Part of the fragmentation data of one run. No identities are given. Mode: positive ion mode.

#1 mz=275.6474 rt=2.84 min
86.1036|340; 95.0909|200; 102.0979|380; 105.0770|300; 107.0891|280; 118.9272|363; 125.0074|430; 133.0725|240; 135.9288|230; 136.9341|447; 162.9510|280; 172.9561|357; 184.0792|1000; 190.9642|263; 199.9417|207; 214.9429|303; 216.9837|410; 240.1051|207

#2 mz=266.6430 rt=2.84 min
86.1041|809; 98.9906|335; 104.1136|966; 107.0911|240; 118.9265|447; 125.0045|729; 128.9930|198; 131.0068|233; 136.9368|733; 154.9471|1000; 162.9530|187; 172.9573|729; 180.9625|238; 184.0773|813; 190.9664|795; 198.9707|267; 216.9809|575; 217.9899|193

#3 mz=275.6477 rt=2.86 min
86.1025|778; 104.1140|507; 112.9976|188; 118.9206|165; 125.0052|553; 128.9896|205; 136.9359|598; 143.0107|188; 146.9972|219; 154.9477|453; 172.9591|473; 180.9641|214; 184.0786|629; 190.9681|1000; 198.9709|293; 208.9820|188; 216.9827|450; 229.8675|268

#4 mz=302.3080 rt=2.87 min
79.0617|126; 81.0766|166; 83.0951|54; 86.1041|102; 91.0617|1000; 95.0902|95; 104.1147|68; 105.0518|64; 125.0054|115; 184.0777|148; 190.9646|59; 212.2384|122; 216.9862|54; 254.2860|79; 266.2834|75; 282.2803|218; 284.2971|179; 302.3091|63

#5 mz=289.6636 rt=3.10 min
79.0621|186; 81.0777|184; 86.1032|1000; 98.9887|274; 104.1147|700; 125.0080|805; 131.0071|238; 136.9366|552; 139.0368|208; 154.9467|554; 172.9565|634; 181.0338|182; 184.0774|797; 190.9662|675; 198.9738|274; 210.9715|176; 216.9812|364; 240.1043|182

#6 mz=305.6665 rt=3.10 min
79.0616|211; 81.0788|126; 86.1045|831; 91.0627|156; 98.9918|226; 104.1141|1000; 113.0007|134; 118.9294|211; 125.0052|786; 136.9371|543; 154.9477|610; 172.9563|323; 180.9619|211; 184.0784|866; 190.9666|597; 198.9717|287; 216.9825|276; 240.1041|239

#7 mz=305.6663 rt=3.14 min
79.0611|188; 86.1042|1000; 91.0618|269; 98.9905|185; 104.1149|758; 112.9969|250; 118.9250|346; 125.0052|727; 136.9364|554; 149.0179|177; 154.9465|281; 172.9579|749; 180.9641|301; 184.0776|772; 190.9651|803; 198.9696|331; 216.9824|387; 240.1020|286

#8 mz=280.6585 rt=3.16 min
81.0784|131; 86.1032|504; 98.9901|143; 104.1140|419; 112.9998|101; 118.9277|157; 125.0058|392; 136.9375|753; 154.9465|840; 172.9568|947; 180.9620|143; 184.0784|555; 190.9672|1000; 198.9714|160; 210.9739|125; 216.9814|122; 228.9790|112; 240.1035|128

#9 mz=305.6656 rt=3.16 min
86.1043|1000; 91.0606|249; 98.9902|206; 104.1140|859; 105.0538|113; 112.9990|132; 118.9271|178; 125.0054|457; 136.9363|553; 154.9462|548; 162.9517|203; 172.9570|594; 184.0763|627; 190.9672|503; 198.9732|245; 210.9717|138; 216.9824|266; 240.1055|240

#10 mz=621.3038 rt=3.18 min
79.0628|728; 81.0761|700; 86.1022|247; 91.0616|696; 93.0769|762; 95.0921|480; 98.9911|739; 105.0534|173; 105.0767|399; 107.0910|198; 119.0912|240; 125.0041|425; 131.0899|282; 133.1068|347; 184.0779|1000; 185.1402|184; 203.1889|178; 361.2740|561

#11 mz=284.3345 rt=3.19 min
86.1048|130; 98.9908|70; 102.9350|75; 104.1143|74; 121.1079|74; 136.9385|370; 149.0121|72; 154.9467|352; 172.9577|592; 174.9937|100; 176.9508|79; 180.9569|72; 184.0824|121; 190.9677|699; 194.9622|82; 228.9815|102; 230.9925|96; 284.3341|1000

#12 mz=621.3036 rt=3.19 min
79.0629|631; 81.0415|174; 81.0789|222; 86.1038|327; 91.0602|407; 93.0765|281; 95.0933|426; 98.9918|326; 104.1141|143; 105.0759|408; 119.0916|182; 121.1068|110; 125.0060|300; 133.1055|181; 184.0760|1000; 283.0219|115; 361.2750|667; 362.2783|190

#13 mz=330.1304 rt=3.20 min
79.0649|254; 81.0784|186; 91.0607|752; 104.1136|179; 125.0084|182; 136.9365|1000; 139.0183|158; 154.9455|897; 159.0039|141; 172.9566|907; 190.9714|667; 192.9630|172; 198.9707|244; 210.9736|165; 229.9608|155; 240.1034|137; 243.9977|141; 262.0754|141

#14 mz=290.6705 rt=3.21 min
79.0619|301; 86.1042|919; 91.0621|394; 104.1144|452; 105.0753|201; 117.0024|232; 118.9246|205; 125.0063|483; 136.9386|664; 154.9469|688; 172.9576|629; 174.9942|243; 184.0775|1000; 190.9662|648; 198.9725|197; 208.9788|274; 240.1007|278; 241.1108|239

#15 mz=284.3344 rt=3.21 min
86.1040|320; 104.1133|493; 118.9226|304; 120.9463|131; 122.9197|120; 125.0046|156; 131.0009|136; 136.9377|861; 139.0442|125; 139.1777|123; 140.9274|123; 154.9471|632; 172.9586|1000; 184.0767|237; 190.9678|708; 243.1363|148; 271.1336|128; 284.3326|510

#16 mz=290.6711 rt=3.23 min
79.0642|147; 86.1043|377; 104.1135|530; 112.9948|153; 118.9271|251; 136.9360|715; 149.0190|248; 154.9454|781; 172.9576|683; 179.9798|144; 180.9595|176; 184.0488|141; 184.0779|401; 190.9306|147; 190.9697|1000; 216.9856|231; 223.9978|158; 240.1040|280

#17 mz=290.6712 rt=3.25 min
86.1030|205; 102.0996|135; 104.1133|1000; 112.9944|193; 118.9274|208; 125.0076|305; 136.9352|585; 154.9473|572; 172.9593|610; 174.9908|172; 184.0765|660; 185.0833|132; 190.9654|395; 198.9673|245; 210.9768|150; 216.0021|135; 216.9836|198; 282.1742|125

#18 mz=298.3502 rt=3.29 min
86.1034|277; 98.9916|95; 104.1133|288; 118.9265|106; 125.0076|277; 128.9901|99; 136.9373|400; 154.9463|812; 162.9512|194; 172.9571|829; 184.0771|247; 190.9673|1000; 198.9701|188; 210.9719|116; 216.9844|91; 228.9791|148; 240.1044|99; 298.3505|484

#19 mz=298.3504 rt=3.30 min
85.1072|84; 104.1149|400; 112.9983|119; 118.9287|351; 125.0049|127; 136.9383|495; 147.0043|101; 154.9475|805; 162.9406|88; 162.9540|86; 167.0292|78; 172.9562|1000; 184.0739|86; 190.9680|661; 199.9784|80; 217.9880|103; 264.2722|103; 298.3505|624

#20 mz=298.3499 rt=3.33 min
79.0608|193; 81.0782|191; 86.1040|188; 87.1162|106; 104.1136|217; 113.0000|117; 118.9265|155; 119.0905|100; 125.0043|293; 136.9345|614; 154.9471|887; 157.0247|106; 162.9449|115; 172.9581|1000; 184.0773|313; 190.9667|882; 199.0278|100; 210.9787|166

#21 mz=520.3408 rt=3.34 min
81.0778|53; 86.1036|602; 88.0474|43; 98.9908|100; 104.1137|309; 125.0059|536; 184.0779|1000; 185.0805|43

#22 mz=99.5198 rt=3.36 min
77.0032|87; 88.0118|477; 89.0099|186; 97.0175|1000

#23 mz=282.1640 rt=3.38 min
86.1028|302; 88.0443|98; 98.9882|104; 104.1127|456; 112.9952|96; 118.9268|634; 125.0036|298; 136.9384|910; 149.0229|110; 154.9461|1000; 172.9569|962; 184.0814|450; 190.9685|946; 198.9711|200; 208.9762|104; 210.9723|202; 216.9799|92; 228.9767|148

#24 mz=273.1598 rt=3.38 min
86.1038|89; 102.9340|106; 104.1124|498; 118.9268|257; 136.9368|771; 154.9464|490; 172.9578|825; 173.9715|106; 180.9656|96; 184.0826|163; 190.9673|1000; 191.9821|118; 198.9720|267; 216.9800|185; 228.9809|113; 229.9944|106; 230.9998|190; 244.0292|168

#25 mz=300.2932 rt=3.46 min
81.0786|395; 84.9708|266; 85.1157|191; 86.1031|216; 95.0931|533; 104.1137|379; 118.9271|329; 125.0079|307; 136.9379|248; 154.9467|1000; 172.9572|724; 184.0820|521; 190.9667|583; 198.9769|198; 228.9797|182; 283.2758|198; 298.3518|160; 300.2924|348

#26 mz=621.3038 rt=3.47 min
79.0626|124; 81.0777|227; 86.1031|295; 91.0619|122; 93.0781|176; 95.0926|165; 98.9889|111; 107.0915|79; 119.0914|110; 125.0058|232; 184.0785|1000; 283.0280|65; 322.2729|541; 323.2798|167; 339.2937|79; 361.2750|225; 362.2780|82; 619.4380|367

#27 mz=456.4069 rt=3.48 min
85.0358|1000; 86.0397|74; 184.0783|55; 456.4073|344

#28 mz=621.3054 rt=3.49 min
79.0626|160; 81.0770|174; 86.1044|263; 91.0606|167; 93.0780|258; 98.9907|144; 104.1132|78; 105.0762|91; 119.0935|133; 125.0048|271; 184.0784|1000; 185.0810|96; 203.1842|81; 283.0228|109; 322.2742|549; 323.2794|117; 361.2762|150; 619.4394|872

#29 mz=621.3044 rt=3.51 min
79.0624|170; 81.0765|116; 86.1047|119; 91.0623|138; 93.0770|84; 98.9907|123; 104.1120|49; 105.0785|71; 107.0930|70; 119.0919|140; 125.0051|126; 172.9545|51; 184.0784|468; 185.0793|74; 283.0206|50; 322.2758|270; 361.2796|126; 619.4410|1000

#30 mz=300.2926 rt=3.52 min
79.0626|182; 81.0771|192; 83.0913|172; 86.1037|221; 95.0938|257; 98.9906|230; 102.9341|273; 104.1141|513; 111.0512|221; 118.9299|308; 136.9359|1000; 154.9451|653; 172.9568|669; 190.9698|805; 198.9703|218; 210.9737|201; 240.0981|185; 282.2772|312

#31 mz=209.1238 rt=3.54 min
79.0611|364; 84.9677|1000; 91.0616|353; 96.0523|153; 98.9906|78; 102.9777|275; 103.0302|78; 104.0683|67; 112.9971|150; 124.0891|83; 131.0063|131; 131.0272|72; 149.0174|217; 153.0294|75; 158.1189|78; 164.1206|97; 167.0221|111; 170.1287|103

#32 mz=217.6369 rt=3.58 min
74.9835|342; 79.0611|618; 81.0778|919; 83.0935|140; 93.0778|250; 95.0934|272; 98.9821|618; 100.9970|305; 105.0499|195; 105.0741|180; 119.0132|265; 121.1083|173; 131.0082|1000; 135.0022|177; 149.0180|349; 153.0100|173; 167.0266|401; 197.1260|599

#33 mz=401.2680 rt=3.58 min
79.0608|113; 81.0781|155; 85.0355|251; 91.0617|167; 95.0930|141; 119.0909|92; 131.0053|103; 133.1076|101; 152.0661|141; 159.1196|96; 162.9123|89; 167.0279|122; 172.9622|108; 177.0232|96; 184.0758|106; 213.0974|94; 331.2167|99; 399.3074|1000

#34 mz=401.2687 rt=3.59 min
81.0793|82; 85.0352|84; 95.0935|80; 103.0305|57; 110.9784|56; 131.0076|124; 131.0894|68; 135.0262|57; 143.0869|57; 172.9577|82; 228.9718|63; 270.8815|59; 289.1365|61; 310.3179|71; 331.2160|78; 344.1954|59; 399.3120|1000; 401.2681|127

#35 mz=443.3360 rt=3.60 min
85.0375|39; 86.1067|63; 119.0122|63; 121.0307|35; 125.0083|45; 136.0383|44; 136.9372|125; 154.9458|113; 155.9944|40; 172.9559|38; 190.9715|149; 212.0348|38; 241.0826|38; 241.9140|44; 277.0735|36; 283.1727|39; 338.2119|60; 443.3368|1000

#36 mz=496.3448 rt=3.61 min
86.1036|515; 98.9892|101; 104.1129|168; 121.1063|41; 125.0055|512; 172.9584|65; 184.0784|1000; 185.0797|68; 190.9663|52; 322.3524|73; 496.3407|89

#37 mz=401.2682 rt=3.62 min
81.0790|67; 82.0722|70; 85.0342|84; 86.1050|96; 95.0597|67; 125.0041|65; 136.9382|190; 137.1417|65; 154.9457|112; 169.0254|70; 172.9557|129; 180.9638|80; 184.0761|164; 221.1614|63; 337.0227|67; 337.2045|65; 399.3083|1000; 401.2701|503

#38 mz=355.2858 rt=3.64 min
79.0625|418; 81.0769|1000; 93.0761|541; 95.0946|836; 107.0940|426; 125.0122|500; 141.9772|246; 184.0752|541; 210.9747|393; 216.9831|254; 248.9380|303; 285.0972|254; 285.1769|443; 295.1664|312; 303.1916|344; 317.1823|254; 337.2141|344; 355.2847|976

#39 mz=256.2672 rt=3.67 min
81.0772|129; 88.0843|263; 95.0929|131; 102.0976|104; 108.9879|62; 113.0321|68; 118.9716|106; 121.0376|77; 130.1255|73; 134.9604|62; 135.9729|149; 163.9897|68; 166.9901|100; 177.9870|71; 186.1896|79; 189.0094|62; 234.9421|85; 256.2673|1000

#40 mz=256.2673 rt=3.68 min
88.0820|139; 89.0850|69; 92.9573|61; 95.0919|67; 102.9658|51; 116.9775|125; 118.9726|57; 129.9865|57; 131.0063|54; 135.9567|53; 135.9731|68; 137.9934|58; 141.9829|58; 158.9856|73; 164.9713|53; 166.9875|54; 190.0081|59; 256.2677|1000

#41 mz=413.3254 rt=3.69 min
81.0800|67; 86.1036|84; 95.0935|84; 112.9963|96; 118.9295|180; 171.0405|67; 172.9564|63; 180.9536|70; 187.0737|82; 190.9696|110; 210.9690|65; 216.9816|110; 264.2833|65; 269.1229|58; 313.2107|230; 331.2166|420; 332.2113|69; 413.3290|1000

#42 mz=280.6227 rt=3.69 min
79.0617|296; 81.0778|188; 95.0910|230; 105.0479|174; 118.9304|263; 125.0064|253; 128.9948|225; 136.9361|991; 154.9470|1000; 172.9547|249; 174.9063|333; 180.9614|221; 181.0300|239; 190.9677|977; 192.9141|319; 194.9511|235; 198.9741|202; 216.9816|225

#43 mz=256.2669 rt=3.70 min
84.9445|65; 88.0826|169; 92.9546|92; 97.0319|62; 102.0975|286; 116.1105|68; 116.9754|147; 118.9733|76; 132.0026|78; 135.9722|125; 145.1508|63; 149.9514|89; 172.9625|78; 190.0040|63; 199.1504|71; 239.2408|112; 243.2673|62; 256.2688|1000

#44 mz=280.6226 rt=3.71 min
80.0649|121; 86.1024|198; 86.9636|117; 95.0909|198; 117.9494|105; 118.9303|128; 125.0047|198; 136.9377|518; 154.9469|806; 156.8959|163; 158.9193|121; 172.9540|288; 174.9069|214; 174.9914|117; 184.0807|272; 190.9669|1000; 213.9523|125; 255.1311|125

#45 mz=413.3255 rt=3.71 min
95.0912|206; 97.1122|86; 115.9708|81; 118.9821|89; 119.0068|89; 119.0911|91; 136.9358|104; 137.1394|94; 154.9454|213; 155.0205|86; 169.1075|81; 306.3046|86; 313.2035|185; 314.2043|132; 331.2180|175; 395.3980|109; 411.2989|137; 413.3250|1000

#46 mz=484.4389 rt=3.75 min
85.0364|1000; 86.1031|119; 95.0920|54; 104.1145|95; 125.0067|67; 144.1068|68; 154.9473|48; 310.3101|58; 425.3707|59; 484.4387|312

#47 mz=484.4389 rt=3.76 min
84.0898|41; 85.0358|1000; 86.0413|53; 86.1035|76; 95.0942|40; 104.1144|45; 125.0009|41; 144.1083|73; 190.9694|42; 425.3673|77; 484.4377|293

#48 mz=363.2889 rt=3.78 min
81.0776|223; 117.0739|219; 125.0090|155; 132.0046|151; 133.1064|315; 137.0128|151; 142.0238|151; 154.9461|238; 167.0293|267; 172.9556|180; 191.0817|180; 197.0614|170; 207.9494|180; 223.0508|228; 298.1220|160; 323.2356|199; 339.2211|175; 363.2889|1000

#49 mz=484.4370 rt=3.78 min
85.0356|1000; 86.0395|57; 86.1043|53; 98.9908|58; 104.1147|71; 125.0060|86; 144.1100|94; 184.0780|104; 310.3129|73; 341.3094|42; 484.4355|315

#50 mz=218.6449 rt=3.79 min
79.0620|350; 81.0772|793; 82.0811|182; 86.9851|246; 90.9826|256; 91.0598|217; 93.0784|251; 95.0934|207; 98.9809|754; 100.9976|291; 105.0499|379; 112.9972|212; 116.9915|473; 131.0053|591; 135.0018|330; 135.9760|202; 149.0171|1000; 167.0280|438

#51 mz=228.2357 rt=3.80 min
84.9620|140; 95.0970|136; 110.9809|123; 116.9730|246; 123.1212|106; 129.9748|148; 130.9609|123; 131.0066|110; 134.9583|106; 136.9613|161; 146.9993|195; 149.0163|313; 149.9547|148; 151.9639|106; 166.9927|267; 174.8439|212; 210.2269|157; 228.2365|1000

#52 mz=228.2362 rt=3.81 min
81.0780|118; 84.0884|399; 91.0639|95; 95.0928|267; 114.0429|128; 116.9907|105; 118.9736|311; 128.9679|155; 133.9624|105; 149.0179|128; 158.1147|91; 181.1132|115; 182.1011|95; 185.0181|95; 190.1334|105; 193.9174|98; 197.0947|101; 228.2357|1000

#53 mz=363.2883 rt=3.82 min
79.0620|624; 81.0771|314; 93.0758|368; 105.0529|248; 128.9908|227; 129.0782|293; 131.0917|190; 133.1079|223; 136.9389|198; 141.0264|198; 147.0025|211; 153.0138|310; 165.0133|182; 171.0123|190; 172.9574|322; 339.2239|1000; 357.2299|178; 363.2887|645

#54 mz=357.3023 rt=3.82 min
79.0637|636; 81.0782|1000; 84.9675|157; 93.0782|899; 95.0937|348; 116.9700|247; 116.9935|252; 118.9305|177; 121.1037|242; 131.0947|172; 135.1161|182; 175.0381|182; 201.0862|192; 211.9429|242; 247.2460|328; 257.1137|227; 311.1938|182; 329.2366|172

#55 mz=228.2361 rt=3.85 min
79.0615|215; 83.0897|88; 84.0914|80; 93.0720|75; 98.9796|80; 105.0272|88; 116.9807|188; 118.9480|102; 118.9724|188; 119.9829|155; 131.0070|127; 133.0215|72; 136.0113|99; 169.9922|91; 171.1293|97; 185.0621|77; 210.2214|108; 228.2363|1000

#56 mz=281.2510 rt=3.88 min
79.0628|431; 81.0783|1000; 83.0563|148; 83.0914|349; 85.0719|155; 91.0595|247; 93.0769|138; 95.0932|441; 97.0718|434; 97.1088|224; 105.0765|145; 107.0934|171; 121.0319|135; 123.1228|418; 133.1081|171; 161.1363|148; 172.9575|207; 190.9666|191

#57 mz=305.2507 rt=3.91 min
79.0620|648; 83.0923|266; 91.0617|811; 93.0757|1000; 94.0834|373; 95.0904|412; 105.0491|301; 105.0769|580; 107.0907|313; 117.0744|193; 119.0942|378; 129.0727|189; 131.0944|614; 135.1249|210; 145.1039|206; 161.1330|275; 175.1505|365; 305.2519|227

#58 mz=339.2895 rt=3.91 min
95.0962|194; 98.9826|202; 112.9955|224; 116.9882|291; 131.0054|630; 133.0016|172; 140.9898|287; 143.0108|190; 153.9928|190; 155.0026|198; 165.0033|194; 167.0051|403; 171.0157|175; 177.0031|198; 189.0092|269; 203.0268|205; 337.2077|500; 339.2915|1000

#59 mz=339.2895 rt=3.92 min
79.0616|230; 81.0786|136; 93.0273|109; 95.0939|131; 98.9811|134; 116.9895|139; 131.0046|308; 133.0046|149; 135.0003|139; 142.9814|169; 143.0084|149; 144.9920|108; 147.0006|275; 149.0195|119; 174.9902|147; 189.0099|119; 337.2033|217; 339.2902|1000

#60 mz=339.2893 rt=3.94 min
79.0623|92; 91.0619|114; 95.0920|65; 98.9830|109; 99.9850|70; 109.1069|75; 116.9921|111; 131.0069|168; 135.0014|76; 140.9925|102; 149.0159|252; 153.0072|67; 167.0281|76; 315.2244|124; 317.2390|88; 337.2072|156; 337.2856|91; 339.2895|1000

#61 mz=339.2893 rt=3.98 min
86.1034|155; 97.9731|211; 98.9833|276; 104.9927|159; 114.0047|164; 116.9914|323; 117.9910|172; 131.0089|642; 140.9845|216; 148.0137|181; 149.0170|793; 169.0088|177; 186.1310|172; 190.9687|185; 277.1797|172; 317.2353|289; 337.2113|207; 339.2866|1000

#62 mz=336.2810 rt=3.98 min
84.0226|208; 98.9804|286; 112.9951|226; 116.9904|293; 131.0087|1000; 133.0216|222; 135.0003|219; 149.0174|492; 151.0327|137; 167.0278|299; 169.0182|153; 187.1368|237; 196.1428|151; 224.1547|186; 299.2255|304; 316.2283|213; 317.2388|291; 336.2789|302

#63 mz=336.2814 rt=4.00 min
82.9905|196; 84.0210|264; 93.0279|162; 98.9834|804; 112.9969|468; 116.9948|311; 119.0058|187; 131.0096|1000; 149.0169|849; 150.0192|185; 167.0277|636; 187.1401|289; 196.1466|675; 205.1508|388; 297.2157|339; 299.2327|347; 317.2374|209; 336.2810|750

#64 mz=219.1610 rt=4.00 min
80.0606|102; 84.0219|277; 93.0273|256; 98.9744|142; 100.9969|211; 102.0334|105; 112.9982|133; 115.0126|157; 116.9908|187; 120.0718|120; 131.0070|1000; 149.0190|563; 167.0282|175; 187.1337|166; 193.0476|114; 196.1482|331; 203.0624|133; 205.1492|139

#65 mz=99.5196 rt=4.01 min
74.9453|138; 77.0076|159; 79.0124|172; 87.0155|134; 92.9531|151; 97.0180|1000; 97.9583|96; 98.0110|184

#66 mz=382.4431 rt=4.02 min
81.0781|59; 98.9873|73; 104.1127|59; 105.0773|97; 107.0946|63; 112.9987|61; 119.0029|69; 119.0897|55; 164.0015|61; 184.0809|95; 184.2175|55; 241.1135|61; 281.9220|67; 314.2111|71; 329.2004|77; 331.1983|59; 331.2173|107; 382.4424|1000

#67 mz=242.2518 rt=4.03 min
80.0195|84; 84.0860|135; 96.9646|70; 107.0990|65; 113.0204|59; 129.0515|81; 131.0082|102; 131.0331|89; 132.0110|65; 143.9798|70; 145.0444|81; 150.0257|84; 154.9025|67; 157.9883|62; 171.0620|62; 206.1370|86; 224.1959|65; 242.2502|1000

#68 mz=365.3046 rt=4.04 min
91.0624|74; 93.0270|87; 93.0798|187; 98.9852|124; 105.0737|97; 112.0573|121; 118.9914|74; 119.0912|76; 134.1088|95; 155.0266|137; 159.0351|79; 161.1351|84; 171.0200|163; 186.1238|100; 203.0219|84; 219.0898|87; 268.2178|79; 365.3044|1000

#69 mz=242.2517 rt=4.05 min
79.0311|122; 83.0972|168; 84.0198|95; 84.0512|86; 84.0875|118; 84.9645|92; 97.1077|125; 108.0893|105; 116.9924|89; 124.0098|118; 133.0430|115; 135.9870|95; 149.0200|92; 168.1393|109; 172.0416|86; 205.1495|128; 217.0343|95; 242.2525|1000

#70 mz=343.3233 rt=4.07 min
75.0527|359; 81.0788|140; 83.0941|1000; 93.0610|189; 93.0805|100; 97.1086|495; 110.0758|126; 111.1234|163; 115.0282|113; 117.0776|100; 125.0062|106; 125.1339|176; 155.0068|113; 174.9380|116; 313.1710|100; 331.2165|615; 332.2246|189; 341.2689|120

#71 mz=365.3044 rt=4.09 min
75.0163|45; 79.0635|45; 81.0756|96; 87.0508|68; 93.0796|79; 116.9936|60; 131.0040|76; 142.9800|51; 149.0172|73; 155.0240|71; 157.0066|69; 171.0172|45; 172.9978|65; 193.9510|45; 307.2272|52; 325.2473|45; 345.2200|45; 365.3064|1000

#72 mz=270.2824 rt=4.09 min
75.0311|39; 79.0617|39; 95.0685|39; 108.0945|58; 120.9819|74; 123.0860|68; 129.0768|41; 149.9545|56; 153.0804|62; 158.1944|68; 160.0911|39; 167.0434|49; 170.9805|43; 172.9559|64; 190.9673|39; 254.2556|50; 268.3109|52; 270.2835|1000

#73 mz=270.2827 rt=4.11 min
81.0782|170; 83.0927|85; 85.0960|82; 88.0819|180; 103.9590|110; 109.0955|60; 114.0690|73; 121.1079|60; 132.0072|91; 137.9663|82; 168.9759|57; 174.0024|76; 190.0386|66; 191.0010|57; 204.8951|82; 212.9288|85; 249.1378|88; 270.2806|1000

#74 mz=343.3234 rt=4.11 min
75.0502|385; 81.0780|160; 83.0927|1000; 84.9685|172; 86.1030|94; 93.0795|94; 97.1089|204; 115.0122|94; 120.0906|100; 128.9977|176; 144.9970|97; 147.0151|103; 156.0824|88; 159.0419|94; 202.0505|100; 295.2093|113; 308.9265|110; 332.2261|119

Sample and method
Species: Mus musculus
Instrument: impact
Extract: organic (dichloromethane:methanol 3:1)
Treatment: Leishmania major infection
Time: 8 weeks post-infection
Material: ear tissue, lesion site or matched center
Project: Leishmania major ear infection Apr 2017
Keywords: cutaneous leishmaniasis, ear
Repository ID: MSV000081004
